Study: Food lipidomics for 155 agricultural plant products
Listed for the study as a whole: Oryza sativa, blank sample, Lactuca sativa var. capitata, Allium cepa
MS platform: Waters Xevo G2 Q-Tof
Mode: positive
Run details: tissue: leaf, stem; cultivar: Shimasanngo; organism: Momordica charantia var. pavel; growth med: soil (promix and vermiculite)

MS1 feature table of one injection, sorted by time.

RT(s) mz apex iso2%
330 569.4384 8.2e2 -
330 978.7519 7.2e2 -
330 443.3647 3.4e2 -
332 696.6506 1.3e3 -
332 790.6681 1.2e3 -
332 597.4295 9.7e2 -
332 688.4962 8.9e2 -
332 781.5505 8.3e2 -
332 1045.7543 6.5e2 -
332 151.1235 5.3e2 -
332 885.6469 5.1e2 -
332 791.6529 4.0e2 -
332 114.0929 3.9e2 -
336 907.5321 1.3e3 -
336 923.7015 8.6e2 -
336 954.5979 7.8e2 -
336 937.5486 4.7e2 -
338 603.5303 8.4e2 -
338 810.6853 7.9e2 -
339 833.6838 1.6e3 -
339 884.6458 8.2e2 -
339 782.6198 7.9e2 -
339 169.1371 7.5e2 -
339 716.5177 5.7e2 -
339 1003.7488 5.6e2 -
341 906.7151 1.7e3 -
341 916.5662 1.4e3 -
341 812.6292 9.8e2 -
343 915.5758 1.6e3 -
343 950.7167 1.3e3 -
343 688.4859 1.2e3 -
343 782.5651 9.5e2 -
343 995.7831 9.3e2 -
343 842.5934 8.9e2 -
343 760.6016 7.3e2 -
343 761.5807 6.6e2 -
343 1002.7243 5.8e2 -
345 780.5506 1.6e3 -
345 979.7415 1.2e3 -
345 936.7308 1.2e3 -
345 841.6805 8.3e2 -
345 555.4479 3.8e2 -
347 962.7395 1.5e3 -
347 1002.7689 1.4e3 -
347 848.5916 1.2e3 -
347 954.7274 9.2e2 -
347 915.7220 6.7e2 -
347 410.7699 6.2e2 -
347 712.6678 5.6e2 -
348 961.7468 1.5e3 -
348 1070.7892 1.0e3 -
348 788.6215 8.2e2 -
348 149.0254 6.0e2 -
348 966.7246 3.3e2 -
349 781.5623 8.9e2 -
349 992.6473 3.4e2 -
350 391.2825 1.6e3 -
350 573.4912 6.5e2 -
350 892.5285 5.3e2 -
350 843.6055 4.2e2 -
352 712.4918 1.2e3 -
352 903.5633 1.1e3 -
352 1020.7785 9.6e2 -
352 169.1292 6.6e2 -
352 783.5983 5.9e2 -
352 759.5903 5.6e2 -
352 844.6361 4.7e2 -
352 338.3419 4.1e2 -
352 151.1220 3.6e2 -
352 792.5507 3.5e2 -
352 301.2202 3.5e2 -
354 1004.7626 1.2e3 -
354 257.2273 9.3e2 -
354 712.5035 8.7e2 -
354 716.5161 4.8e2 -
354 1026.7729 4.6e2 -
356 836.6493 1.5e3 -
356 611.4755 9.6e2 -
356 812.6443 7.4e2 -
356 392.2964 4.0e2 -
356 715.5153 3.8e2 -
358 898.6625 1.0e3 -
358 763.6037 5.2e2 -
360 895.5395 1.5e3 -
360 928.7336 9.9e2 -
360 1004.8075 7.6e2 -
360 710.4595 4.8e2 -
360 812.6163 4.0e2 -
360 183.1422 3.7e2 -
362 810.6653 1.7e3 -
362 977.7512 1.4e3 -
362 401.2824 1.3e3 -
362 788.6108 9.1e2 -
362 898.7411 8.7e2 -
362 899.7277 5.9e2 -
362 964.7753 5.8e2 -
362 896.6691 5.7e2 -
362 612.4963 4.3e2 -
362 885.6520 3.6e2 -
364 1028.7743 1.3e3 -
